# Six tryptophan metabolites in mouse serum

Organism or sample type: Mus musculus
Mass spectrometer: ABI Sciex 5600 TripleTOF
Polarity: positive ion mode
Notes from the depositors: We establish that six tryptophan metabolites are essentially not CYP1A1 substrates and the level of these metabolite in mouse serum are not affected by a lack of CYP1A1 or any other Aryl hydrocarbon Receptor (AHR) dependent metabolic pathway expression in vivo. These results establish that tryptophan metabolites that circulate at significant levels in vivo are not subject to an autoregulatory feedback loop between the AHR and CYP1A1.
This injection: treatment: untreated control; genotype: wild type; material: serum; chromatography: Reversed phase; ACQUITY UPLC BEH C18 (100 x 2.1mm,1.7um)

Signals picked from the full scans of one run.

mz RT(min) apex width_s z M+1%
172.9567 4.16 2.1e2 59 - -
56.9644 4.16 1.9e2 102 - -
73.9446 4.16 1.7e2 38 - -
215.0164 4.16 1.6e2 64 - -
293.8542 4.16 1.6e2 14 - -
407.2617 4.16 1.4e2 12 - -
185.9228 4.16 1.3e2 24 - -
174.9533 4.16 1.1e2 14 - -
55.0058 4.20 2.2e2 19 - -
225.0739 4.20 2.0e2 31 - -
446.2814 4.20 1.1e2 12 - -
239.0892 4.24 1.0e3 14 - -
211.0572 4.24 4.7e2 7 - -
368.2718 4.32 3.8e2 55 - -
316.1806 4.32 3.3e2 83 - -
344.1743 4.32 2.9e2 14 - -
279.0936 4.32 2.7e2 71 - -
286.1359 4.32 2.5e2 48 - -
561.3221 4.32 2.3e2 14 - -
190.0494 4.36 1.1e3 10 - -
459.2560 4.36 7.5e2 12 - -
308.0877 4.36 5.0e2 33 - -
244.1198 4.36 4.2e2 10 - -
374.2235 4.36 4.0e2 107 - -
512.3481 4.36 3.7e2 62 - -
295.0915 4.36 3.7e2 10 - -
619.3987 4.36 3.1e2 19 - -
639.4245 4.36 3.0e2 26 - -
245.0994 4.36 2.8e2 14 - -
308.2072 4.36 2.8e2 14 - -
190.9321 4.36 2.5e2 71 - -
443.2638 4.36 2.4e2 14 - -
253.1794 4.36 2.2e2 21 - -
300.1508 4.36 2.0e2 81 - -
427.3110 4.36 2.0e2 33 - -
299.1835 4.36 1.9e2 38 - -
412.2908 4.36 1.9e2 17 - -
691.4273 4.36 1.9e2 24 - -
102.0908 4.36 1.8e2 93 - -
366.2481 4.36 1.7e2 14 - -
558.4198 4.36 1.7e2 29 - -
455.3067 4.36 1.6e2 31 - -
614.4122 4.36 1.5e2 26 - -
258.0179 4.40 1.3e3 7 - -
187.0959 4.40 1.3e3 10 - -
295.0034 4.40 3.7e2 10 - -
586.4142 4.40 3.0e2 29 - -
156.9656 4.40 2.4e2 233 - -
181.0843 4.40 2.2e2 26 - -
294.1971 4.40 2.0e2 86 - -
670.4465 4.40 2.0e2 12 - -
531.3123 4.40 2.0e2 19 - -
269.0991 4.40 1.9e2 69 - -
145.9549 4.40 1.8e2 48 - -
801.5620 4.40 1.7e2 12 - -
241.0683 4.40 1.7e2 31 - -
301.1338 4.40 1.6e2 43 - -
77.9986 4.40 1.6e2 116 - -
110.9598 4.40 1.5e2 45 - -
119.0863 4.40 1.3e2 26 - -
415.1972 4.40 1.2e2 24 - -
496.3411 4.44 2.6e2 36 - -
155.0695 4.48 8.5e2 7 - -
114.0915 4.48 4.6e2 17 - -
423.2640 4.48 1.5e2 21 - -
301.0759 4.48 1.0e2 24 - -
173.0805 4.52 1.7e3 10 - -
319.1387 4.52 6.0e2 14 - -
359.1314 4.52 5.0e2 17 - -
201.1097 4.52 3.6e2 14 - -
126.9686 4.52 2.0e2 10 - -
388.2365 4.52 1.5e2 17 - -
542.3962 4.56 6.1e2 24 - -
500.3777 4.56 4.3e2 10 - -
432.2665 4.56 3.6e2 31 - -
633.3799 4.56 3.0e2 10 - -
184.9874 4.56 2.9e2 19 - -
142.9628 4.56 2.8e2 31 - -
487.2873 4.56 2.6e2 26 - -
642.4490 4.56 2.6e2 36 - -
230.1038 4.56 2.4e2 10 - -
534.3329 4.56 2.2e2 10 - -
369.1959 4.56 2.2e2 50 - -
405.2850 4.56 2.0e2 29 - -
123.9648 4.56 1.9e2 48 - -
82.0135 4.56 1.8e2 48 - -
285.0974 4.56 1.8e2 19 - -
275.1643 4.56 1.8e2 29 - -
255.0828 4.56 1.5e2 17 - -
161.0962 4.56 1.3e2 71 - -
69.0112 4.56 1.2e2 31 - -
484.1173 4.56 1.2e2 14 - -
100.9561 4.56 1.1e2 21 - -
55.0087 4.60 2.7e2 76 - -
183.0997 4.60 2.3e2 14 - -
463.3295 4.60 1.4e2 45 - -
592.3738 4.60 1.2e2 21 - -
365.0845 4.63 8.8e2 10 1 20
153.0897 4.63 2.4e2 12 - -
171.1003 4.63 1.3e2 12 - -
581.3900 4.63 1.2e2 26 - -
305.1577 4.67 1.5e3 12 - -
231.1214 4.71 5.3e2 26 - -
257.9814 4.71 3.9e2 10 - -
134.0595 4.71 3.2e2 10 - -
352.2368 4.71 3.1e2 48 - -
347.2431 4.71 2.7e2 154 - -
481.3372 4.71 2.0e2 71 - -
821.3717 4.71 2.0e2 24 - -
619.3672 4.71 1.8e2 69 - -
451.2901 4.71 1.8e2 19 - -
744.5183 4.71 1.7e2 24 - -
446.2790 4.71 1.7e2 21 - -
388.2405 4.71 1.4e2 17 - -
501.2707 4.71 1.4e2 19 - -
445.1157 4.71 1.3e2 21 - -
91.0134 4.71 9.8e1 19 - -
414.2698 4.71 7.8e1 19 - -
308.9634 4.75 8.7e2 10 - -
686.4744 4.75 6.0e2 10 - -
247.1738 4.75 5.6e2 12 - -
232.9767 4.75 4.4e2 12 - -
325.0922 4.75 3.8e2 10 - -
132.0440 4.75 3.1e2 10 - -
115.9634 4.75 2.7e2 14 - -
136.9292 4.75 2.4e2 21 - -
277.0136 4.75 2.2e2 10 - -
87.9240 4.75 2.2e2 12 - -
131.9672 4.75 2.1e2 97 - -
234.0986 4.75 2.0e2 19 - -
233.9812 4.75 2.0e2 12 - -
357.1513 4.75 1.4e2 29 - -
460.2617 4.75 1.3e2 24 - -
184.0584 4.75 1.2e2 10 - -
56.9422 4.75 1.1e2 21 - -
677.4095 4.79 1.0e2 24 - -
130.1588 4.83 2.8e2 36 - -
216.1261 4.87 2.0e2 12 - -
469.3247 4.87 1.3e2 19 - -
253.1043 4.91 5.7e2 14 - -
277.0978 4.91 2.1e2 24 - -
263.1381 4.91 2.1e2 14 - -
195.1003 4.91 2.1e2 48 - -
476.2920 4.91 1.9e2 55 - -
612.4046 4.91 1.7e2 36 - -
327.1411 4.91 1.7e2 43 - -
155.1062 4.91 1.5e2 12 - -
338.2192 4.95 5.1e2 14 - -
563.3771 4.95 4.7e2 147 - -
473.2727 4.95 4.3e2 10 - -
785.5223 4.95 4.2e2 19 - -
442.3376 4.95 3.8e2 12 - -
503.2813 4.95 3.0e2 71 - -
191.9366 4.95 2.9e2 14 - -
556.3671 4.95 2.6e2 10 - -
258.8863 4.95 2.5e2 36 - -
126.9648 4.95 2.5e2 24 - -
214.1130 4.95 2.5e2 57 - -
307.2110 4.95 2.3e2 17 - -
518.3026 4.95 1.6e2 36 - -
324.2379 4.95 1.6e2 78 - -
461.2684 4.95 1.3e2 19 - -
707.4513 4.95 1.3e2 10 - -
443.2617 4.95 1.3e2 12 - -
589.3597 4.95 1.2e2 19 - -
153.0900 4.99 2.4e2 21 - -
523.3459 4.99 1.0e2 31 - -
138.9723 4.99 9.3e1 14 - -
335.1277 5.03 9.9e2 17 - -
211.0942 5.03 8.5e2 12 - -
193.0836 5.03 1.3e2 31 - -
257.0999 5.07 1.1e3 10 - -
217.1064 5.07 1.1e3 10 - -
301.0772 5.07 2.3e2 21 - -
142.9605 5.07 2.3e2 29 - -
144.1012 5.07 2.3e2 14 - -
440.3219 5.07 2.0e2 31 - -
744.5169 5.07 1.9e2 26 - -
275.8887 5.07 1.8e2 26 - -
520.3402 5.07 1.6e2 57 - -
365.2535 5.07 1.6e2 36 - -
465.3049 5.07 1.5e2 45 - -
140.9917 5.07 1.3e2 36 - -
427.3128 5.07 9.6e1 19 - -
349.1853 5.11 8.5e2 10 - -
641.4454 5.11 7.3e2 19 - -
598.3885 5.11 6.0e2 12 - -
498.3272 5.11 5.0e2 12 - -
314.1655 5.11 4.9e2 14 - -
316.1796 5.11 4.7e2 12 - -
114.9703 5.11 4.1e2 21 - -
358.1976 5.11 3.9e2 10 - -
655.4625 5.11 3.5e2 19 - -
392.2882 5.11 3.4e2 26 - -
172.9763 5.11 3.1e2 10 - -
379.2319 5.11 2.3e2 31 - -
451.2922 5.11 2.2e2 21 - -
244.1251 5.11 2.2e2 17 - -
221.1518 5.11 2.2e2 24 - -
241.8837 5.11 2.2e2 31 - -
158.1537 5.11 1.9e2 97 - -
592.3747 5.11 1.6e2 45 - -
225.0712 5.11 1.6e2 26 - -
73.9443 5.11 1.5e2 52 - -
56.9418 5.11 1.1e2 26 - -
233.9817 5.11 1.1e2 14 - -
468.3246 5.15 4.7e2 12 - -
287.1461 5.15 4.3e2 12 - -
771.5116 5.15 4.2e2 14 - -
437.2749 5.15 3.5e2 21 - -
279.1804 5.15 3.4e2 83 - -
229.1035 5.15 3.4e2 10 - -
658.4790 5.15 3.4e2 12 - -
215.0888 5.15 3.3e2 17 - -
345.1880 5.15 3.2e2 12 - -
821.3630 5.15 2.5e2 17 - -
155.0680 5.15 2.4e2 21 - -
245.0987 5.15 2.3e2 21 - -
181.0849 5.15 2.3e2 12 - -
259.1145 5.15 2.3e2 12 - -
299.1116 5.15 2.3e2 19 - -
500.3765 5.15 2.2e2 48 - -
272.1187 5.15 2.0e2 10 - -
187.9235 5.15 1.8e2 33 - -
357.1530 5.15 1.6e2 52 - -
201.0740 5.15 1.6e2 45 - -
243.0841 5.15 1.4e2 17 - -
261.1331 5.15 1.3e2 14 - -
59.0490 5.15 1.3e2 71 - -
308.2081 5.15 1.1e2 31 - -
90.5064 5.15 8.4e1 33 - -
245.1362 5.19 7.2e2 17 - -
275.1638 5.19 1.8e2 14 - -
543.3945 5.23 6.9e1 14 - -
561.3596 5.27 2.0e2 12 - -
531.3172 5.27 1.9e2 26 - -
216.1283 5.27 1.5e2 36 - -
372.2076 5.27 1.2e2 45 - -
319.2159 5.27 1.0e2 21 - -
270.1374 5.27 9.4e1 14 - -
371.1689 5.27 8.8e1 12 - -
360.2383 5.31 1.1e3 10 - -
299.0453 5.31 6.9e2 17 - -
528.3782 5.31 4.0e2 10 - -
633.3836 5.31 2.8e2 10 - -
251.1257 5.31 2.3e2 19 - -
144.9825 5.31 2.3e2 17 - -
171.0993 5.31 2.2e2 21 - -
372.0969 5.31 1.9e2 14 - -
210.9300 5.31 1.8e2 48 - -
548.3496 5.31 1.8e2 48 - -
108.9608 5.31 1.6e2 38 - -
294.8629 5.31 1.5e2 24 - -
137.9637 5.31 1.5e2 105 - -
185.1155 5.31 1.4e2 33 - -
581.3880 5.31 9.1e1 14 - -
319.1737 5.35 4.1e2 10 - -
715.5204 5.35 1.7e2 24 - -
129.0531 5.35 1.3e2 33 - -
597.4201 5.35 1.1e2 21 - -
469.3273 5.35 7.1e1 21 - -
188.0738 5.39 1.4e3 7 - -
362.2423 5.39 3.6e2 7 - -
55.0082 5.39 3.1e2 48 - -
241.1046 5.43 1.1e3 12 - -
126.9647 5.43 2.3e2 33 - -
165.0907 5.43 1.4e2 31 - -
382.2802 5.47 2.3e2 12 - -
639.4273 5.47 2.3e2 26 - -
255.0586 5.47 2.2e2 31 - -
385.2169 5.47 1.7e2 26 - -
210.9318 5.47 1.4e2 12 - -
303.8845 5.47 1.0e2 45 - -
111.0085 5.47 9.2e1 17 - -
89.5067 5.47 9.2e1 24 - -
393.2113 5.51 9.5e2 7 - -
533.3287 5.51 6.9e2 26 - -
503.3200 5.51 5.4e2 12 - -
743.5160 5.51 5.1e2 10 1 27
567.3707 5.51 4.1e2 10 - -
412.2898 5.51 3.6e2 12 - -
360.2083 5.51 3.5e2 45 - -
470.3322 5.51 3.5e2 43 - -
236.9392 5.51 3.1e2 109 - -
310.2298 5.51 2.8e2 59 - -
142.9633 5.51 2.8e2 33 - -
149.0227 5.51 2.6e2 59 - -
384.2981 5.51 2.6e2 24 - -
138.9740 5.51 2.5e2 24 - -
373.1860 5.51 2.4e2 43 - -
83.9964 5.51 2.4e2 133 - -
244.1221 5.51 2.3e2 10 - -
545.3263 5.51 2.3e2 19 - -
293.8553 5.51 2.2e2 24 - -
145.9541 5.51 1.9e2 12 - -
614.4103 5.51 1.5e2 19 - -
223.9882 5.51 1.5e2 71 - -
185.9231 5.51 1.3e2 59 - -
225.1105 5.55 2.1e2 24 - -
378.1679 5.55 1.7e2 12 - -
416.2286 5.59 6.2e2 10 - -
283.1144 5.59 3.4e2 31 - -
141.0907 5.62 1.7e3 17 - -
151.0749 5.62 1.4e3 17 - -
271.1156 5.62 1.1e3 12 - -
124.0847 5.62 3.1e2 12 - -
223.0949 5.62 1.1e2 43 - -
211.0580 5.62 9.0e1 24 - -
473.2742 5.66 5.0e2 10 - -
663.4267 5.66 3.3e2 14 - -
344.1764 5.66 2.3e2 10 - -
558.4194 5.66 1.8e2 19 - -
184.0573 5.66 1.1e2 24 - -
691.4230 5.66 1.0e2 21 - -
489.3032 5.70 9.7e2 59 - -
289.1624 5.70 6.5e2 10 - -
413.2662 5.70 5.8e2 29 - -
625.4146 5.70 4.7e2 7 - -
481.3034 5.70 3.7e2 43 - -
506.3366 5.70 3.5e2 10 - -
402.2180 5.70 3.4e2 19 - -
714.4724 5.70 3.3e2 12 - -
656.4315 5.70 3.0e2 12 - -
621.4200 5.70 2.9e2 24 - -
670.4438 5.70 2.4e2 24 - -
53.8445 5.70 2.3e2 12 - -
393.2973 5.70 2.3e2 31 - -
69.0117 5.70 2.2e2 21 - -
299.1809 5.70 2.1e2 14 - -
539.3787 5.70 2.1e2 10 - -
231.1587 5.70 2.1e2 33 - -
277.0974 5.70 1.8e2 12 - -
153.0529 5.70 1.6e2 78 - -
99.9686 5.70 1.5e2 29 - -
523.3468 5.70 1.3e2 17 - -
586.4133 5.74 1.5e2 36 - -
153.0902 5.82 9.9e2 12 - -
267.1205 5.82 3.1e2 24 - -
485.3533 5.82 1.6e2 36 - -
332.2134 5.86 5.9e2 45 - -
387.1984 5.86 5.8e2 33 - -
657.4800 5.86 5.5e2 29 - -
371.1026 5.86 4.8e2 17 - -
741.4976 5.86 4.6e2 17 - -
208.9440 5.86 4.4e2 21 - -
315.1433 5.86 3.5e2 21 - -
194.1175 5.86 3.5e2 48 - -
110.9595 5.86 2.3e2 36 - -
227.0892 5.90 1.2e3 10 - -
279.1796 5.98 3.7e2 12 - -
299.1107 6.02 2.1e2 33 - -
393.2151 6.02 1.9e2 31 - -
558.4233 6.02 1.6e2 14 - -
235.1553 6.02 1.2e2 19 - -
210.9332 6.02 1.1e2 24 - -
417.2459 6.06 9.0e2 214 - -
683.4588 6.06 6.7e2 10 - -
512.3478 6.06 6.6e2 17 - -
686.4698 6.06 5.8e2 10 - -
89.9394 6.06 4.5e2 371 - -
699.4880 6.06 4.5e2 19 - -
707.4122 6.06 4.3e2 17 - -
468.3184 6.06 3.6e2 19 - -
374.2264 6.06 3.5e2 24 - -
229.1040 6.06 3.1e2 21 - -
621.4191 6.06 3.1e2 33 - -
241.1410 6.06 2.8e2 12 - -
182.9863 6.06 2.2e2 14 - -
303.8871 6.06 1.9e2 19 - -
534.3322 6.06 1.9e2 17 - -
382.2770 6.06 1.7e2 21 - -
251.1255 6.06 1.7e2 26 - -
379.2309 6.06 1.5e2 21 - -
183.1010 6.10 1.5e3 12 - -
201.1123 6.10 1.3e3 12 - -
140.0678 6.10 6.3e2 173 - -
473.2744 6.10 6.3e2 10 - -
239.0889 6.10 6.0e2 14 - -
341.1219 6.10 5.0e2 12 - -
503.2819 6.10 4.4e2 24 - -
358.1929 6.10 4.1e2 19 - -
432.2662 6.10 4.0e2 31 - -
771.5070 6.10 3.9e2 31 - -
313.9052 6.10 3.8e2 43 - -
316.1823 6.10 3.6e2 17 - -
336.1315 6.10 3.6e2 24 - -
181.0854 6.10 3.4e2 12 - -
423.2565 6.10 2.9e2 21 - -
324.2392 6.10 2.5e2 26 - -
171.9923 6.10 2.2e2 147 - -
352.2335 6.10 2.1e2 17 - -
612.4053 6.10 2.0e2 45 - -
545.3262 6.10 1.9e2 19 - -
200.0967 6.10 1.7e2 19 - -
293.8557 6.10 1.7e2 26 - -
99.9683 6.10 1.6e2 24 - -
540.3462 6.10 1.6e2 43 - -
253.1050 6.10 1.3e2 33 - -
333.1885 6.14 5.0e2 17 - -
259.1513 6.14 2.9e2 38 - -
